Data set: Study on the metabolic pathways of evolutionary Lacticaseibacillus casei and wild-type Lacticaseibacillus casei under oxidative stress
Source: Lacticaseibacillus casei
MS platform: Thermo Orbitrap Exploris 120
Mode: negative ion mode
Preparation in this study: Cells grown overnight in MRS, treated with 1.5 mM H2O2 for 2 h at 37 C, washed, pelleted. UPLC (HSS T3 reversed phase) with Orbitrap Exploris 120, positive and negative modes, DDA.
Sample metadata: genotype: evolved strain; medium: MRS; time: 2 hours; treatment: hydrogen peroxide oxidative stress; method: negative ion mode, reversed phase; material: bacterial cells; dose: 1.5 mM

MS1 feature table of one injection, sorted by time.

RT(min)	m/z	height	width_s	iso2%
4.73	296.0930	4.1e5	2	-
4.74	231.9318	1.2e6	75	-
4.74	113.0244	5.9e5	1	-
4.74	101.0244	1.0e6	8	-
4.75	578.1370	4.4e5	2	-
4.77	237.1134	6.1e5	2	-
4.77	765.4438	3.8e5	2	-
4.77	75.0088	2.8e6	2	-
4.77	321.0073	5.9e5	2	-
4.77	289.0695	5.0e5	3	-
4.77	369.0127	4.4e5	3	40
4.78	394.9422	1.8e6	2	-
4.78	96.9696	6.2e5	44	-
4.78	88.0040	5.7e5	72	-
4.78	118.9269	1.2e6	13	-
4.78	116.9211	5.3e5	6	-
4.79	117.0194	9.5e5	7	-
4.80	87.0088	2.9e6	2	-
4.80	275.0414	1.5e6	2	6
4.80	340.2032	1.4e6	43	-
4.80	129.0194	8.2e5	30	-
4.81	129.0558	8.3e5	3	-
4.81	113.0244	6.7e5	5	-
4.81	335.9578	5.7e5	4	100
4.82	118.9328	5.0e5	4	-
4.82	75.0088	2.9e6	5	-
4.82	215.1654	3.8e5	28	-
4.83	243.1603	2.9e6	2	-
4.83	311.2230	1.9e6	6	-
4.83	116.9212	4.8e5	3	-
4.83	101.9338	2.3e6	10	-
4.83	114.9341	2.3e6	19	-
4.83	383.3029	4.9e5	2	-
4.85	193.0871	1.1e6	2	-
4.87	118.9269	1.3e6	4	-
4.89	118.9327	4.2e5	1	-
4.89	237.1134	9.3e5	3	-
4.89	117.0193	8.7e5	96	-
4.90	101.9338	2.3e6	4	-
4.90	453.2859	1.1e6	2	-
4.91	407.2803	7.2e5	2	-
4.91	276.1243	5.2e5	2	-
4.92	242.1399	8.2e5	3	-
4.92	75.0088	2.6e6	6	-
4.92	114.9341	2.4e6	3	-
4.92	118.9327	4.8e5	2	-
4.93	311.1688	1.4e6	17	-
4.93	98.9392	1.2e6	19	-
4.93	116.9211	5.7e5	5	-
4.93	253.1445	4.7e5	2	-
4.94	87.0088	2.7e6	7	-
4.94	469.2574	1.0e6	57	-
4.94	309.1743	8.0e5	11	-
4.94	129.0558	7.4e5	9	-
4.95	118.9269	1.5e6	4	-
4.95	91.0037	1.2e6	23	-
4.95	646.3296	7.5e5	38	-
4.95	118.9327	4.8e5	2	-
4.95	75.0087	2.8e6	2	-
4.95	177.0922	1.3e6	2	-
4.96	437.2909	8.7e5	2	-
4.96	119.0350	5.1e5	58	-
4.96	327.1604	3.9e5	2	-
4.96	98.9391	1.1e6	2	-
4.96	101.0244	9.7e5	7	-
4.97	101.9341	2.2e6	3	-
4.97	116.9242	4.0e5	3	-
4.97	381.2258	5.3e5	4	-
4.97	461.1691	4.0e5	4	41
4.98	349.2150	9.8e5	4	-
4.98	413.1637	6.9e5	4	-
4.98	309.2073	6.9e5	8	-
4.98	118.9327	5.1e5	3	-
4.99	98.9392	1.2e6	3	-
5.00	75.0087	2.5e6	10	-
5.00	112.9993	4.8e5	54	-
5.01	329.2335	1.9e6	3	-
5.01	118.9269	1.4e6	2	-
5.01	485.2824	9.7e5	42	-
5.02	101.9338	2.7e6	7	-
5.02	102.9336	6.0e5	73	-
5.02	118.9327	4.9e5	2	-
5.03	116.9227	4.4e5	3	-
5.03	455.2417	4.3e5	51	-
5.04	101.9338	2.7e6	2	-
5.04	129.0557	7.1e5	12	-
5.04	236.1055	5.3e5	2	-
5.04	221.1550	4.3e5	2	-
5.06	118.9269	1.5e6	3	-
5.06	118.9327	5.3e5	3	-
5.06	173.9263	3.8e5	22	-
5.07	116.9211	6.3e5	5	-
5.09	114.9341	2.7e6	12	-
5.10	98.9392	1.3e6	4	-
5.10	148.9188	5.0e5	73	-
5.11	87.0087	2.3e6	2	-
5.11	329.2334	2.6e6	4	-
5.12	217.8540	2.3e6	60	-
5.12	98.9391	1.4e6	4	-
5.12	118.9327	4.6e5	3	-
5.14	101.9337	3.0e6	3	-
5.16	101.0244	8.2e5	19	-
5.16	214.8594	1.1e6	58	-
5.17	101.9338	3.1e6	2	-
5.17	309.1710	5.2e5	6	-
5.17	119.9075	3.9e5	27	-
5.17	114.9341	2.8e6	6	-
5.17	87.0087	2.3e6	22	-
5.17	163.8974	4.4e5	22	-
5.18	75.0087	2.2e6	9	-
5.18	539.2994	5.7e5	46	-
5.19	118.9269	1.6e6	8	-
5.19	98.9392	1.4e6	2	-
5.19	431.1842	4.1e5	2	-
5.19	420.2504	2.3e6	2	-
5.19	492.1810	5.8e5	2	-
5.19	374.2449	5.1e5	2	-
5.20	116.9226	5.7e5	3	-
5.21	645.3261	2.2e6	45	-
5.21	345.2281	1.3e6	3	-
5.21	101.9338	3.3e6	2	-
5.21	98.9392	1.4e6	3	-
5.21	309.2073	8.0e5	3	-
5.22	118.9327	5.8e5	6	-
5.23	116.9328	4.3e5	64	-
5.23	923.5061	6.2e5	58	-
5.23	116.9340	4.5e5	72	-
5.24	239.1289	2.3e6	2	-
5.24	98.9391	1.5e6	2	-
5.25	349.2150	8.0e5	5	32
5.25	413.1636	4.7e5	5	51
5.25	381.2259	5.3e5	2	-
5.27	101.9337	3.2e6	3	-
5.27	118.9327	5.5e5	1	-
5.27	100.9361	5.9e5	2	-
5.27	739.0467	3.9e5	2	-
5.28	129.0557	6.6e5	37	-
5.28	329.2335	5.5e5	7	-
5.29	114.9341	2.7e6	4	-
5.29	194.0823	7.9e5	2	-
5.30	199.8511	1.1e6	56	-
5.30	316.7789	9.1e5	64	-
5.30	484.2764	1.0e6	69	-
5.30	116.9239	4.0e5	4	-
5.31	116.9211	7.0e5	8	-
5.31	215.1653	8.1e5	2	-
5.31	241.7934	5.3e5	63	-
5.32	412.9665	1.1e6	6	-
5.32	309.2073	1.0e6	5	-
5.32	129.0194	7.7e5	64	-
5.32	368.9765	5.4e5	6	-
5.32	342.8548	4.1e5	41	-
5.33	75.0087	2.1e6	1	-
5.33	236.8171	5.4e5	50	-
5.34	98.9392	1.9e6	4	-
5.34	208.8250	5.9e5	76	-
5.34	192.9289	1.2e6	82	-
5.35	356.1604	6.7e5	8	-
5.35	118.9327	5.9e5	5	-
5.35	118.9269	1.6e6	7	-
5.35	376.1288	4.0e5	10	-
5.36	114.9341	2.7e6	5	-
5.36	374.1321	1.2e6	9	-
5.36	194.9244	5.1e5	77	-
5.36	394.3327	4.8e5	9	-
5.36	355.1581	2.5e6	9	-
5.36	218.8529	9.6e5	55	-
5.36	279.7672	8.7e5	83	-
5.36	91.0037	8.6e5	3	-
5.37	340.8596	4.8e5	51	-
5.37	299.7764	4.6e5	45	-
5.37	277.7702	9.6e5	73	-
5.37	174.8639	7.2e5	49	-
5.37	416.0746	4.9e5	8	-
5.37	418.0715	4.7e5	9	-
5.38	384.1609	5.4e5	11	-
5.39	75.0087	2.0e6	5	-
5.39	318.7789	5.4e5	44	-
5.40	279.1603	9.5e5	3	-
5.40	91.0037	8.6e5	4	-
5.40	118.9269	1.6e6	4	-
5.40	98.9392	1.9e6	4	-
5.40	315.2542	1.6e6	3	-
5.40	339.1664	1.5e6	2	-
5.40	297.7333	1.1e6	54	-
5.40	293.1611	4.6e5	2	-
5.40	329.1380	4.0e5	2	-
5.40	265.1479	3.8e5	34	-
5.41	286.8412	4.0e5	18	-
5.41	114.9341	2.8e6	9	-
5.42	118.9327	5.4e5	4	-
5.42	353.2003	4.9e5	11	-
5.42	517.1256	4.0e5	2	-
5.43	98.9391	1.9e6	2	-
5.43	234.8200	1.3e6	59	-
5.44	437.2909	1.6e6	2	-
5.44	116.9222	6.7e5	1	-
5.44	295.7364	9.3e5	52	-
5.45	75.0087	2.0e6	5	-
5.45	253.7939	4.4e5	58	-
